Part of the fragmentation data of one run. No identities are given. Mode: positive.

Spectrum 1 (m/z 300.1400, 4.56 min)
(168.122,3286)|(200.118,3015)|(215.098,3886)|(239.304,1965)|(240.087,3645)|(242.079,4855)|(258.958,3589)|(264.233,1811)|(282.264,9086)|(283.288,9999)

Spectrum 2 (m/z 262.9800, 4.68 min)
(104.972,4016)|(123.166,856)|(175.190,1148)|(181.022,1409)|(189.234,1163)|(205.052,874)|(207.099,1720)|(227.247,1099)|(235.292,1514)|(245.256,9999)

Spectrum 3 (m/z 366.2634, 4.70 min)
(279.139,7729)|(280.983,1665)|(282.061,1948)|(306.081,3340)|(307.141,3003)|(309.076,2391)|(322.156,1570)|(331.331,3864)|(348.223,7631)|(349.398,9999)

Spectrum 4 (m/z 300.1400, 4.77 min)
(114.114,1250)|(155.173,726)|(213.144,1472)|(216.074,580)|(226.149,2661)|(237.961,878)|(241.031,1022)|(258.932,1110)|(282.277,5610)|(283.200,9999)

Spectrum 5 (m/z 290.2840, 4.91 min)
(107.042,842)|(109.134,1122)|(128.911,779)|(169.073,1420)|(227.147,2932)|(232.100,1103)|(246.192,738)|(248.128,743)|(272.220,3957)|(273.136,9999)

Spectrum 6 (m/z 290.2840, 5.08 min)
(129.028,864)|(162.106,581)|(191.203,670)|(202.182,868)|(206.222,1183)|(227.181,2010)|(231.257,583)|(232.102,962)|(272.278,4721)|(273.233,9999)

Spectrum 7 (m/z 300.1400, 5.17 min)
(169.150,2402)|(241.095,2578)|(242.169,3066)|(256.114,1594)|(259.241,2486)|(263.933,2409)|(268.318,1836)|(269.699,2009)|(282.190,9999)|(283.137,9564)

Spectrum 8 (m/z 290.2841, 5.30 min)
(129.071,620)|(169.033,1152)|(205.064,2055)|(227.213,526)|(232.231,1553)|(250.168,973)|(263.292,544)|(268.156,807)|(273.019,9999)|(273.722,1332)

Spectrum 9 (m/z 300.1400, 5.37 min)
(101.014,850)|(240.801,3315)|(242.072,917)|(257.208,670)|(258.062,679)|(264.246,2232)|(268.206,809)|(272.270,1191)|(282.206,9999)|(283.096,9477)

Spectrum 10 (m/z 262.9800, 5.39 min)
(105.008,1362)|(132.121,9999)|(179.172,215)|(181.096,427)|(203.073,292)|(205.029,644)|(217.176,270)|(236.811,220)|(243.965,545)|(245.231,1756)

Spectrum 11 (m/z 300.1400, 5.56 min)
(158.099,1148)|(166.181,956)|(225.184,1420)|(240.920,2688)|(242.144,3545)|(247.253,1752)|(257.969,1078)|(264.137,1273)|(282.263,9999)|(283.199,8085)

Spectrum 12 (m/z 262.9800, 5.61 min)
(104.983,1432)|(132.126,9999)|(137.106,204)|(189.197,263)|(204.805,574)|(227.261,316)|(235.224,224)|(245.149,2450)|(245.967,210)

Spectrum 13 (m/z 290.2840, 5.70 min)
(169.021,1423)|(185.208,861)|(204.187,937)|(205.069,1327)|(227.204,3217)|(245.285,1217)|(247.087,1055)|(250.254,928)|(255.116,820)|(273.159,9999)

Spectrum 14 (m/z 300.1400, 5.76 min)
(99.012,611)|(144.839,847)|(212.181,704)|(216.229,506)|(239.878,863)|(256.210,995)|(258.183,1063)|(264.126,1154)|(282.203,9999)|(283.089,5629)

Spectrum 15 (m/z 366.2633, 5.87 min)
(279.167,9999)|(280.965,2239)|(282.059,1537)|(284.023,1454)|(285.031,1351)|(306.103,2189)|(308.159,1520)|(331.345,1625)|(348.167,3103)|(349.279,9345)

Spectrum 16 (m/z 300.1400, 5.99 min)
(211.190,833)|(213.126,1168)|(214.216,971)|(218.156,1185)|(241.071,820)|(246.274,899)|(256.256,886)|(258.195,2046)|(282.265,9999)|(283.264,5922)

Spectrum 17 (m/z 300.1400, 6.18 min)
(112.139,1285)|(199.173,2286)|(200.119,1042)|(210.212,1214)|(223.102,1334)|(242.130,4592)|(259.063,2080)|(264.310,1720)|(282.229,8232)|(283.126,9999)

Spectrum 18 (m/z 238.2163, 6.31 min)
(81.037,4909)|(100.122,1186)|(123.159,1302)|(141.073,1442)|(168.128,1682)|(178.039,2837)|(180.186,8549)|(220.221,9999)|(221.172,2580)|(222.025,2009)

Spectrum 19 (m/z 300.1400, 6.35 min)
(139.064,1057)|(169.120,1122)|(211.158,906)|(212.081,936)|(254.320,1236)|(264.230,811)|(272.108,1061)|(282.219,9999)|(283.122,7055)|(284.117,2541)

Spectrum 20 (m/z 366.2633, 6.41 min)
(88.112,5556)|(264.256,1380)|(279.125,9999)|(285.065,863)|(306.076,975)|(307.362,2292)|(309.013,1064)|(331.319,2195)|(348.232,5239)|(349.333,6367)

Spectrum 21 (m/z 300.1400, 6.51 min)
(199.114,905)|(240.086,1722)|(240.991,921)|(241.970,1667)|(254.111,1581)|(258.250,1103)|(264.284,1028)|(282.182,9999)|(283.136,6000)|(284.140,2268)

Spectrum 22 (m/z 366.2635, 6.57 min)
(253.305,780)|(279.115,9999)|(280.951,911)|(282.180,873)|(306.289,1216)|(307.185,1227)|(308.874,800)|(331.297,2729)|(348.243,2484)|(349.384,7211)

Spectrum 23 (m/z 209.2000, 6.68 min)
(148.991,9999)|(167.036,5629)|(168.013,522)|(182.231,500)|(190.982,8959)

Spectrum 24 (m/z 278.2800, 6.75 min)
(88.097,1550)|(176.131,1846)|(191.152,9999)|(205.253,2217)|(218.164,2041)|(218.997,3440)|(222.228,2021)|(242.093,1252)|(259.262,2849)|(259.863,1506)

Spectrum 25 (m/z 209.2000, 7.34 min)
(128.838,356)|(137.133,465)|(148.981,9999)|(149.930,285)|(151.197,399)|(167.016,5507)|(181.220,229)|(190.959,8153)

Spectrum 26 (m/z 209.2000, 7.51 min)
(100.112,853)|(137.065,565)|(139.157,1460)|(149.024,9999)|(153.165,419)|(163.199,355)|(167.002,5517)|(168.167,285)|(182.126,1166)|(191.031,8193)

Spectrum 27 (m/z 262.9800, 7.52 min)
(104.992,9999)|(128.953,474)|(132.138,1954)|(164.920,210)|(180.979,809)|(204.939,879)|(245.227,259)|(262.980,258)

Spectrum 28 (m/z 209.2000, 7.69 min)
(139.108,541)|(149.079,9999)|(151.198,230)|(152.102,207)|(166.945,5146)|(182.236,615)|(191.086,8525)

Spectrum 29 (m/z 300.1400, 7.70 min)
(213.194,1561)|(226.191,1952)|(238.248,1965)|(240.194,4436)|(242.152,3713)|(255.193,1626)|(258.168,3235)|(264.324,2218)|(282.280,9999)|(283.215,4226)

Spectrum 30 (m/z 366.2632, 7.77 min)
(88.126,6493)|(279.146,7265)|(280.897,3466)|(284.222,1444)|(284.988,2195)|(306.142,2705)|(326.000,1261)|(331.355,2766)|(348.331,9999)|(349.359,6367)

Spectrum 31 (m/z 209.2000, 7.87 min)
(109.102,252)|(139.150,1001)|(148.992,9999)|(153.025,383)|(167.066,2976)|(191.061,8285)

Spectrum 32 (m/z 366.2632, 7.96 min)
(172.114,1113)|(249.115,1150)|(279.188,9999)|(282.117,1577)|(284.974,2485)|(306.189,2001)|(307.048,1263)|(308.105,1957)|(348.266,5283)|(349.396,9730)

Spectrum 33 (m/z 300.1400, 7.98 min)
(168.172,671)|(183.229,1158)|(200.073,990)|(230.264,676)|(242.069,926)|(254.209,826)|(255.204,2015)|(264.058,1948)|(282.275,9999)|(283.239,5390)

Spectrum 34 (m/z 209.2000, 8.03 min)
(126.159,326)|(139.140,1691)|(149.072,9999)|(167.097,4887)|(182.236,871)|(191.090,9521)

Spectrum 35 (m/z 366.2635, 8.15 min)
(268.336,1368)|(279.083,8456)|(279.948,1285)|(280.980,3676)|(284.016,1350)|(305.956,2250)|(309.035,3125)|(330.015,2132)|(348.329,6645)|(349.404,9999)

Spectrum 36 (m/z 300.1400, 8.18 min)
(200.257,936)|(238.175,809)|(240.264,3188)|(255.296,849)|(264.059,1830)|(268.260,1825)|(272.240,1399)|(282.278,8124)|(283.195,9999)|(286.241,1061)

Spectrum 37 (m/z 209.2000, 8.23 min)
(103.133,213)|(149.087,9999)|(162.928,317)|(167.045,3979)|(191.023,8207)

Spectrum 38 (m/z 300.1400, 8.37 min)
(156.201,1122)|(168.161,798)|(212.193,1023)|(212.970,1399)|(240.035,1208)|(254.276,809)|(268.157,1435)|(272.285,3281)|(282.259,6391)|(283.238,9999)

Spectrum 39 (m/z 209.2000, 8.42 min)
(113.099,270)|(139.064,213)|(149.011,9999)|(151.196,587)|(166.988,4655)|(182.215,1091)|(190.150,482)|(191.143,7572)|(192.075,215)

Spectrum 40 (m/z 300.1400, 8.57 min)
(112.140,598)|(197.169,795)|(229.030,713)|(240.099,2446)|(241.169,1654)|(242.865,829)|(265.326,992)|(268.265,882)|(282.270,8080)|(283.238,9999)

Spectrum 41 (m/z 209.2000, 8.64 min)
(113.043,299)|(149.019,8686)|(150.017,220)|(151.129,308)|(163.153,381)|(166.981,4453)|(187.122,201)|(189.916,343)|(191.047,9999)

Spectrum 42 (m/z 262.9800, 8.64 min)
(104.992,9999)|(128.954,370)|(132.138,1777)|(164.920,210)|(180.979,779)|(204.912,240)|(204.940,794)|(245.225,216)|(262.981,292)

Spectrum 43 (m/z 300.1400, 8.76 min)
(114.135,821)|(199.115,992)|(222.207,1909)|(239.781,1813)|(241.097,1199)|(242.070,2270)|(258.264,1235)|(282.239,970)|(283.257,9999)|(291.848,759)

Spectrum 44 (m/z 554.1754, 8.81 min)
(128.954,9999)|(161.868,1527)|(239.820,1467)|(302.297,1571)|(337.849,1905)|(505.525,1380)

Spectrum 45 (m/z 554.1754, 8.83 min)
(313.151,2328)|(467.165,3169)|(469.006,8876)|(471.956,1209)|(473.027,2944)|(494.075,4875)|(496.155,5165)|(497.184,1731)|(536.442,6616)|(537.339,9999)

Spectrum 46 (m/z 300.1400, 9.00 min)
(215.953,775)|(240.173,3242)|(241.024,1047)|(256.110,1327)|(257.202,1489)|(258.271,1080)|(259.116,682)|(264.206,818)|(282.250,9999)|(283.244,7421)

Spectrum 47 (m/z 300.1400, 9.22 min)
(161.079,477)|(200.198,578)|(213.178,790)|(240.190,2785)|(254.212,742)|(258.207,1079)|(265.172,804)|(268.116,726)|(282.137,9999)|(283.315,6908)

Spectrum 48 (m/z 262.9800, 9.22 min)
(104.992,9999)|(128.953,457)|(132.138,2069)|(164.921,250)|(168.174,262)|(180.979,604)|(204.914,202)|(204.939,1034)|(245.226,201)|(262.981,307)

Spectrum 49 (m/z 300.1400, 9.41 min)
(184.158,983)|(186.094,1312)|(200.040,1499)|(208.094,1407)|(213.255,1110)|(241.171,2324)|(242.096,1011)|(254.282,1189)|(282.201,9999)|(283.194,9320)

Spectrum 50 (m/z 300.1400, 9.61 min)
(214.228,638)|(230.143,1170)|(240.195,1254)|(254.139,1559)|(256.183,688)|(258.129,1931)|(264.255,740)|(268.259,1016)|(282.278,9999)|(283.263,8036)

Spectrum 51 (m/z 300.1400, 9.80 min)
(218.991,976)|(226.126,587)|(240.142,869)|(242.223,705)|(254.271,1014)|(265.100,1349)|(268.152,1065)|(272.229,909)|(282.264,5551)|(283.204,9999)

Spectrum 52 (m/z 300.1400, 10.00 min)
(157.146,775)|(213.260,509)|(230.085,549)|(241.200,1267)|(254.259,1398)|(259.190,669)|(264.317,1767)|(275.844,638)|(282.227,7470)|(283.210,9999)

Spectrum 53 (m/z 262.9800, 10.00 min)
(104.992,9999)|(128.954,435)|(132.138,2315)|(164.921,249)|(180.979,735)|(204.940,857)|(245.228,209)|(262.980,251)

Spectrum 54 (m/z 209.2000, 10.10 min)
(135.065,310)|(148.988,9701)|(163.095,494)|(167.022,7367)|(168.094,512)|(177.193,325)|(189.875,347)|(191.057,9999)

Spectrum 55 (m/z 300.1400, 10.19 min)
(132.851,915)|(167.040,973)|(212.877,680)|(215.074,1827)|(240.213,2024)|(255.987,1489)|(259.097,881)|(260.087,596)|(282.248,7841)|(283.248,9999)

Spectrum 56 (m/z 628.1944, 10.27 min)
(223.116,4753)|(355.108,3801)|(371.189,9999)|(445.170,4062)|(543.082,3220)|(570.050,2001)|(593.247,2413)|(609.864,1937)|(610.609,2541)|(611.532,4323)

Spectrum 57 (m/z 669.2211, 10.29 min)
(283.277,3654)|(495.394,2702)|(584.009,9999)|(584.896,4021)|(587.115,9775)|(608.897,3187)|(609.942,2723)|(611.020,5309)|(611.930,2452)|(651.456,2366)

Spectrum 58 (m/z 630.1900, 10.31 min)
(371.085,1946)|(373.080,3239)|(447.134,2014)|(544.948,9999)|(547.973,2490)|(572.160,4392)|(595.181,2851)|(611.821,3545)|(612.506,9472)|(613.494,4438)

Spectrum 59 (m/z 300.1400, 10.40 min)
(175.158,1328)|(191.185,1438)|(212.163,1128)|(215.150,1608)|(242.126,2187)|(244.294,1749)|(264.236,2600)|(265.126,1133)|(282.200,9999)|(283.241,8197)

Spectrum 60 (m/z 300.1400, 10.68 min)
(172.084,740)|(226.073,1260)|(240.197,921)|(241.032,1521)|(242.067,848)|(254.261,727)|(254.943,818)|(259.120,950)|(282.205,7143)|(283.195,9999)

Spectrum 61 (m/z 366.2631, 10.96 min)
(254.232,2012)|(279.214,8593)|(280.145,1703)|(281.131,6664)|(282.229,1896)|(307.150,1606)|(308.173,2046)|(331.350,4140)|(348.269,9999)|(349.399,7065)

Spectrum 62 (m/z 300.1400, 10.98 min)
(213.182,1665)|(215.014,762)|(240.207,889)|(242.072,1238)|(244.206,829)|(258.967,1232)|(265.278,791)|(266.244,1241)|(282.042,6103)|(283.144,9999)

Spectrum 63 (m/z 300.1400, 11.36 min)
(183.146,1057)|(214.950,1694)|(241.079,2546)|(256.143,2070)|(258.195,1443)|(264.194,2180)|(265.208,1891)|(281.268,1612)|(282.198,6386)|(283.265,9999)

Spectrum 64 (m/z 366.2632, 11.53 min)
(279.099,9999)|(280.953,4887)|(284.958,1758)|(307.232,2231)|(309.205,1290)|(310.314,1354)|(322.115,1377)|(331.346,2961)|(348.277,6347)|(349.357,9242)

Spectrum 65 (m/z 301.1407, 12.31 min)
(156.203,2008)|(177.123,3696)|(227.201,2329)|(240.285,9999)|(241.233,4150)|(242.218,1853)|(245.072,2014)|(271.043,1957)|(283.212,8324)|(284.265,5952)

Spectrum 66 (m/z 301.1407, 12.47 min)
(163.176,2005)|(191.224,949)|(201.174,1003)|(213.061,953)|(219.055,1031)|(227.199,1667)|(241.202,4558)|(243.293,1102)|(259.019,2345)|(283.282,9999)

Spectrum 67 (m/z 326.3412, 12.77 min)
(203.155,1557)|(239.270,6391)|(240.913,2303)|(242.284,1636)|(244.989,4980)|(251.051,3142)|(268.710,4384)|(280.294,1504)|(308.258,9999)|(309.268,5815)

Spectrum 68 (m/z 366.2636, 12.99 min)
(212.190,1117)|(279.048,9999)|(281.042,4287)|(285.003,1405)|(291.281,1200)|(306.167,2676)|(331.330,1974)|(348.231,4558)|(349.405,8319)|(357.311,1266)

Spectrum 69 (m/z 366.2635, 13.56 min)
(250.076,1411)|(251.235,1149)|(268.320,1036)|(279.164,9999)|(280.939,3615)|(285.073,1058)|(306.202,2522)|(331.412,1781)|(348.206,4948)|(349.386,8139)

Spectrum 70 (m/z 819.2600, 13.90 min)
(679.091,2927)|(703.649,2541)|(722.562,2671)|(734.178,9999)|(735.061,3496)|(737.109,5395)|(759.284,7206)|(775.415,6806)|(800.971,5795)|(802.100,2317)

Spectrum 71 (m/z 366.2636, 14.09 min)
(88.108,6352)|(279.083,7875)|(280.908,2939)|(282.014,2114)|(284.987,1726)|(306.152,2756)|(307.213,1101)|(323.910,951)|(348.322,6137)|(349.427,9999)

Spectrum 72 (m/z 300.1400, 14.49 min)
(167.027,1492)|(195.146,1363)|(219.013,1671)|(240.138,1329)|(240.999,1286)|(242.041,1969)|(265.172,1987)|(282.274,9999)|(283.158,8510)|(286.290,1667)

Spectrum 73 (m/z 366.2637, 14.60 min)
(111.116,914)|(268.338,951)|(278.183,1059)|(279.177,7719)|(281.001,5302)|(282.125,1675)|(309.355,1278)|(324.318,1631)|(331.254,3979)|(349.316,9999)

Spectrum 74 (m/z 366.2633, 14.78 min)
(226.263,1354)|(234.288,1189)|(279.156,7114)|(281.125,3037)|(282.318,1455)|(285.144,2729)|(307.699,2407)|(322.288,1279)|(330.394,1582)|(349.383,9999)

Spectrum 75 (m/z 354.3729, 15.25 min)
(175.122,3926)|(267.169,3358)|(268.983,4962)|(280.347,1809)|(294.154,3486)|(296.132,2207)|(310.997,2186)|(318.262,2420)|(336.216,6802)|(337.240,9999)

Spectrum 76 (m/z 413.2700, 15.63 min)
(171.065,1280)|(269.163,2042)|(301.209,9999)|(313.111,1300)|(331.041,1235)|(353.074,2234)|(355.225,2038)|(371.245,1235)|(395.412,3374)|(396.481,2312)

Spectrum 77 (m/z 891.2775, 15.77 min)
(309.383,2204)|(691.583,2143)|(773.013,2143)|(806.095,9999)|(806.873,3821)|(808.821,9829)|(809.835,3893)|(832.672,3472)|(847.099,5562)|(873.319,3497)

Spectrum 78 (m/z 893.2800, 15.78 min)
(353.171,1338)|(751.754,1226)|(802.512,1034)|(808.386,9999)|(809.044,1240)|(811.060,5986)|(833.742,1266)|(835.728,2780)|(849.915,1280)|(875.566,2715)

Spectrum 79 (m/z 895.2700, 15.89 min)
(810.088,5239)|(810.866,9999)|(813.451,7455)|(814.190,2707)|(832.593,4223)|(834.673,3271)|(837.503,6757)|(850.825,5537)|(851.681,3703)|(877.720,3259)

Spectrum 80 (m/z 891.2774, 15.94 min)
(553.216,3394)|(751.678,3505)|(803.770,3764)|(806.458,9925)|(807.188,3184)|(808.874,4944)|(809.525,6210)|(831.283,9999)|(832.923,6610)|(873.693,4967)

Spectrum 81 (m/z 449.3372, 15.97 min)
(128.954,9999)|(133.126,701)|(137.183,751)|(159.927,828)|(162.068,798)|(168.192,688)|(247.099,747)|(268.894,1310)|(295.792,737)|(338.200,819)

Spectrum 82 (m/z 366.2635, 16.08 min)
(279.188,7973)|(281.021,3796)|(282.044,956)|(285.117,1648)|(306.281,1708)|(309.022,893)|(324.219,909)|(331.338,1942)|(348.313,4709)|(349.363,9999)

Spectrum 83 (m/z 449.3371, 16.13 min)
(128.917,2634)|(277.241,2207)|(284.967,1982)|(363.953,3962)|(367.114,2531)|(389.119,4858)|(390.035,1632)|(391.008,6869)|(406.106,3108)|(431.368,9999)

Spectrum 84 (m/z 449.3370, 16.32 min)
(309.223,1742)|(362.652,1717)|(364.047,4194)|(366.951,2568)|(389.120,3772)|(390.280,1575)|(391.174,4001)|(431.248,9999)|(432.294,4167)|(440.664,2129)

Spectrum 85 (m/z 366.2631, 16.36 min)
(279.132,6054)|(280.998,2376)|(284.150,1037)|(296.344,1128)|(306.095,1251)|(307.164,1124)|(308.275,1058)|(321.861,1053)|(348.334,6811)|(349.379,9999)

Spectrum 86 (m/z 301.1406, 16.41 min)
(175.156,2210)|(216.083,1302)|(241.127,1693)|(245.255,3930)|(265.187,1269)|(266.049,1152)|(269.279,1247)|(283.279,9999)|(284.323,3134)|(291.805,966)

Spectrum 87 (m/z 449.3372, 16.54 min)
(285.023,956)|(364.048,1163)|(364.999,818)|(367.035,1653)|(389.270,2060)|(391.047,1749)|(405.198,1081)|(431.239,5512)|(432.944,9999)|(440.506,1848)

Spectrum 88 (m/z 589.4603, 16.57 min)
(283.252,382)|(502.302,435)|(503.920,1942)|(504.751,1163)|(507.002,917)|(527.436,378)|(529.208,1450)|(531.404,9999)|(571.393,2876)|(572.424,693)

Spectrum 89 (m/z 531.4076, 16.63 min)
(111.060,787)|(125.079,247)|(167.114,414)|(185.114,353)|(273.118,4287)|(291.146,2795)|(345.173,9999)|(363.234,231)|(512.510,394)|(513.355,4162)

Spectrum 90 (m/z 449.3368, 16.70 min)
(284.939,1833)|(363.816,3947)|(365.424,2023)|(389.110,3669)|(391.155,6303)|(413.204,2561)|(431.293,9999)|(432.294,1893)|(433.152,3715)|(441.099,3449)

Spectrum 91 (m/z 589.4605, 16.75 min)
(337.233,1294)|(501.352,1644)|(504.034,3855)|(505.150,1311)|(507.258,2212)|(529.266,2112)|(531.365,9999)|(545.114,1025)|(571.607,3610)|(572.518,2009)

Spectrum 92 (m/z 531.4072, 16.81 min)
(167.122,365)|(185.181,252)|(273.124,3935)|(291.147,3051)|(345.167,9999)|(446.120,262)|(446.946,212)|(449.014,240)|(473.215,237)|(513.351,4460)

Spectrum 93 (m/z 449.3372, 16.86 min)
(128.957,2013)|(363.994,4982)|(365.094,2934)|(367.098,3762)|(389.256,2013)|(390.147,1534)|(390.979,1792)|(413.442,2127)|(431.368,9999)|(432.481,2389)

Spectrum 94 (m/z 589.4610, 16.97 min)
(504.108,3452)|(505.049,3457)|(507.139,3462)|(529.093,2702)|(531.165,9999)|(545.257,1576)|(546.182,1496)|(547.355,1306)|(571.508,2519)|(572.394,1521)

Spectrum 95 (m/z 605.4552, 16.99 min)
(502.978,2467)|(520.474,6271)|(521.158,3411)|(523.120,2937)|(545.359,9999)|(547.068,4080)|(549.420,3790)|(561.974,3002)|(587.600,8367)|(588.720,3737)

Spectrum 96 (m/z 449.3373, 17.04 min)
(284.996,3681)|(364.091,4794)|(365.030,5302)|(366.983,4755)|(386.477,2202)|(389.126,3637)|(405.729,1925)|(431.316,9999)|(432.352,4492)|(433.217,2191)

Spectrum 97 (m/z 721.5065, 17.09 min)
(577.349,1935)|(597.546,2265)|(636.218,9999)|(637.180,5921)|(639.254,5148)|(640.200,3174)|(661.753,6115)|(663.245,3266)|(703.301,3735)|(704.319,5281)

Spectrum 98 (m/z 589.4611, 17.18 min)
(504.145,7602)|(505.118,4462)|(507.126,1874)|(529.058,3506)|(531.305,9999)|(532.268,2907)|(545.314,1817)|(553.478,3911)|(571.355,7377)|(572.386,2761)

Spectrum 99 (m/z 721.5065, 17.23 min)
(597.483,5934)|(636.239,9999)|(637.244,5867)|(638.966,5199)|(661.439,9965)|(663.145,5426)|(665.341,3804)|(702.645,3739)|(703.490,4082)|(704.389,4722)

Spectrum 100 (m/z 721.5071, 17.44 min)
(311.189,1851)|(597.566,3294)|(623.640,2838)|(635.668,3597)|(636.497,6082)|(637.270,3881)|(639.271,2543)|(661.338,9999)|(663.010,2074)|(703.600,5147)

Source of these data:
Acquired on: LTQ Velos ETD
Run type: blank
Method: LC-MS/MS lipidomics, positive mode
Study: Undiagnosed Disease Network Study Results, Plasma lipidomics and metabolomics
